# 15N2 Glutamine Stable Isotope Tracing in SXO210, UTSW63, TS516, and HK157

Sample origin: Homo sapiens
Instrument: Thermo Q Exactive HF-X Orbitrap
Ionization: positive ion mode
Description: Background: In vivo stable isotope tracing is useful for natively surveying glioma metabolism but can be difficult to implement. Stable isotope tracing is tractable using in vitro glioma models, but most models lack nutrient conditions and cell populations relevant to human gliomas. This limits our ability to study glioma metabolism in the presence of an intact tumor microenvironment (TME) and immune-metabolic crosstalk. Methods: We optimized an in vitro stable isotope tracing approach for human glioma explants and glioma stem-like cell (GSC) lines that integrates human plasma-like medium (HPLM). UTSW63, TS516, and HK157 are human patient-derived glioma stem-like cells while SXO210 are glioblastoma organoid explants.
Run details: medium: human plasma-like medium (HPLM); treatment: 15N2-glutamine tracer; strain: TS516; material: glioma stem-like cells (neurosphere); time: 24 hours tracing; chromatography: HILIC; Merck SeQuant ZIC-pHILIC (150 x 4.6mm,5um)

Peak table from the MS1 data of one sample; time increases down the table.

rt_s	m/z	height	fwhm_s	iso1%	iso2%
574	331.053	3.7e5	11	15	8
574	301.042	3.1e5	14	11	16
574	809.008	5.8e4	11	-	-
574	262.050	5.1e4	8	-	-
574	439.976	2.9e4	9	-	-
574	732.551	2.7e4	7	-	-
574	974.080	2.6e4	8	-	-
574	150.026	2.6e4	27	-	-
576	611.023	3.9e5	11	15	-
576	402.019	2.6e5	12	10	10
576	584.086	2.5e5	11	20	-
576	605.015	1.6e5	11	17	-
576	648.979	1.4e5	12	-	-
576	424.001	1.3e5	12	14	-
576	664.953	4.9e4	12	-	-
576	105.042	3.6e4	34	-	-
576	727.119	3.5e4	9	-	-
576	178.035	3.1e4	51	-	-
576	113.034	3.0e4	14	-	-
577	589.041	4.6e5	11	16	-
577	626.997	2.5e5	13	21	-
577	422.034	2.3e5	11	12	-
577	408.027	1.9e5	12	-	-
577	633.005	1.1e5	13	-	-
577	642.971	6.4e4	11	-	-
577	952.099	5.1e4	8	-	-
577	464.022	4.5e4	11	-	-
577	197.053	4.2e4	9	-	-
577	307.031	2.8e4	11	-	-
577	374.154	2.7e4	5	-	-
577	292.981	2.6e4	8	-	-
577	506.004	2.6e4	11	-	-
577	347.049	2.6e4	19	-	-
578	442.963	2.2e5	11	-	-
578	122.106	6.7e4	12	-	-
578	224.837	6.2e4	18	-	-
578	445.983	5.1e4	6	-	-
578	538.080	5.0e4	8	-	-
578	135.030	3.0e4	8	-	-
578	280.982	2.8e4	9	-	-
578	227.065	2.6e4	12	-	-
579	283.018	7.5e4	11	-	-
579	252.048	4.2e4	6	-	-
579	430.009	3.3e4	8	-	-
579	207.004	3.1e4	6	-	-
579	268.103	3.0e4	18	-	-
579	112.075	2.9e4	21	-	-
579	298.993	2.9e4	22	-	-
579	243.025	2.8e4	8	-	-
580	261.036	5.5e4	27	-	-
580	140.012	3.6e4	7	-	-
580	305.000	2.8e4	9	-	-
583	375.222	3.6e5	11	14	-
583	188.115	9.1e4	11	-	-
584	353.025	1.1e5	69	-	-
585	277.102	2.8e5	9	12	-
585	299.084	4.7e4	7	-	-
585	315.058	3.2e4	6	-	-
585	673.274	2.6e4	11	-	-
587	202.885	3.7e4	13	-	-
587	109.101	3.0e4	35	-	-
588	171.149	4.5e5	15	-	-
588	160.901	3.4e5	32	-	-
588	258.880	4.6e4	18	-	-
588	184.919	4.1e4	11	-	-
588	244.932	4.1e4	45	-	-
588	352.054	3.9e4	40	-	-
588	254.979	2.9e4	16	-	-
588	341.016	2.8e4	25	-	-
588	262.895	2.7e4	14	-	-
590	338.883	7.3e4	45	-	-
590	176.875	4.6e4	20	-	-
590	134.117	3.4e4	21	-	-
590	200.893	3.2e4	45	-	-
590	122.088	2.7e4	21	-	-
591	88.050	1.9e5	233	9	-
591	118.068	3.6e4	25	-	-
592	240.094	2.8e4	33	-	-
593	170.128	1.7e5	59	-	-
593	544.233	6.2e4	15	-	-
596	340.079	1.0e5	9	-	-
596	381.078	2.8e4	13	-	-
596	235.092	2.7e4	15	-	-
597	695.077	7.0e4	12	-	-
597	362.061	3.5e4	9	-	-
597	72.081	3.4e4	21	-	-
597	567.967	3.4e4	13	-	-
597	403.179	3.1e4	18	-	-
598	186.034	2.8e5	35	-	-
598	651.112	1.8e5	11	28	19
598	744.080	1.7e5	11	29	-
598	657.120	1.6e5	12	28	-
598	346.046	1.6e5	15	-	-
598	551.952	1.3e5	14	22	20
598	301.042	9.5e4	14	-	-
598	567.940	9.2e4	14	-	-
598	673.095	9.1e4	12	-	-
598	331.053	7.9e4	9	-	-
598	140.001	7.0e4	36	-	-
598	573.947	5.9e4	9	-	-
598	589.921	5.2e4	12	-	-
598	589.007	5.0e4	13	-	-
598	586.974	4.2e4	13	-	-
598	701.083	3.8e4	11	-	-
598	717.059	3.3e4	12	-	-
598	227.063	2.9e4	24	-	-
598	627.946	2.8e4	13	-	-
598	760.582	2.7e4	15	-	-
598	307.025	2.6e4	27	-	-
599	529.971	4.2e5	13	19	13
599	529.983	3.8e5	13	10	4
599	184.073	3.1e5	9	-	-
599	551.965	1.7e5	13	12	-
599	545.957	1.6e5	13	-	-
599	248.034	9.5e4	36	-	-
599	307.082	8.1e4	11	34	-
599	679.102	7.3e4	14	-	-
599	293.096	6.5e4	12	-	-
599	570.997	6.3e4	15	-	-
599	484.115	6.1e4	8	-	-
599	637.115	4.4e4	12	-	-
599	649.929	3.7e4	9	-	-
599	589.907	3.6e4	13	-	-
599	711.051	3.2e4	11	-	-
599	217.081	3.1e4	6	-	-
599	300.860	2.7e4	35	-	-
599	766.061	2.7e4	11	-	-
599	262.050	2.6e4	8	-	-
600	148.060	2.6e5	5	-	-
600	567.926	6.3e4	13	36	-
600	403.130	5.6e4	14	-	-
600	168.945	2.8e4	44	-	-
601	422.034	1.5e5	12	-	-
601	181.028	1.3e5	44	-	-
601	442.963	1.1e5	11	-	-
601	464.945	7.2e4	12	-	-
601	382.875	3.6e4	26	-	-
601	160.096	2.9e4	39	-	-
601	206.066	2.6e4	28	-	-
603	405.007	3.8e5	12	11	-
603	426.990	2.7e5	12	11	-
603	486.927	3.9e4	11	-	-
603	589.949	3.9e4	15	-	-
603	260.906	3.5e4	52	-	-
603	198.088	3.1e4	11	-	-
603	470.954	2.9e4	11	-	-
603	671.911	2.8e4	16	-	-
604	97.028	1.1e5	12	-	-
604	448.971	1.1e5	11	-	-
604	391.910	4.0e4	25	-	-
605	186.034	2.7e5	7	-	-
605	189.073	1.1e5	60	-	-
605	238.037	9.9e4	7	-	-
605	122.057	4.7e4	11	-	-
605	278.902	3.6e4	46	-	-
605	374.035	2.8e4	19	-	-
606	118.088	3.4e4	16	-	-
607	147.076	3.6e5	5	-	-
607	122.083	1.1e5	12	-	-
607	172.975	5.0e4	34	-	-
607	82.945	4.2e4	22	-	-
607	260.019	3.2e4	8	-	-
610	320.872	5.3e4	42	-	-
610	122.088	2.7e4	18	-	-
611	444.029	1.2e5	14	-	-
611	466.011	4.5e4	9	-	-
611	447.987	4.0e4	7	-	-
611	590.087	4.0e4	8	-	-
611	317.933	3.3e4	39	-	-
611	266.865	3.0e4	24	-	-
611	390.981	2.9e4	65	-	-
611	441.980	2.6e4	8	-	-
612	160.901	4.4e5	9	-	-
612	78.955	3.1e5	51	-	-
612	404.023	1.6e5	12	-	-
612	96.921	1.0e5	44	-	-
612	80.948	9.5e4	46	-	-
612	322.908	5.8e4	27	-	-
612	468.852	5.0e4	18	-	-
612	452.878	5.0e4	24	-	-
612	184.919	4.3e4	20	-	-
612	375.007	4.2e4	28	-	-
613	94.929	1.5e5	52	-	-
613	426.005	4.8e4	12	-	-
614	203.052	5.3e4	35	-	-
614	146.925	3.9e4	18	-	-
614	250.891	3.6e4	14	-	-
616	136.061	2.4e5	35	-	-
616	104.992	1.0e5	52	-	-
616	112.895	6.5e4	44	-	-
616	304.898	6.2e4	42	-	-
616	162.899	4.3e4	41	-	-
616	294.876	2.6e4	47	-	-
616	175.118	2.5e4	62	-	-
617	171.149	4.7e5	43	-	-
617	205.154	6.4e4	19	-	-
617	390.875	5.8e4	27	-	-
617	393.947	2.8e4	33	-	-
618	398.849	3.8e4	44	-	-
618	277.102	3.5e4	9	-	-
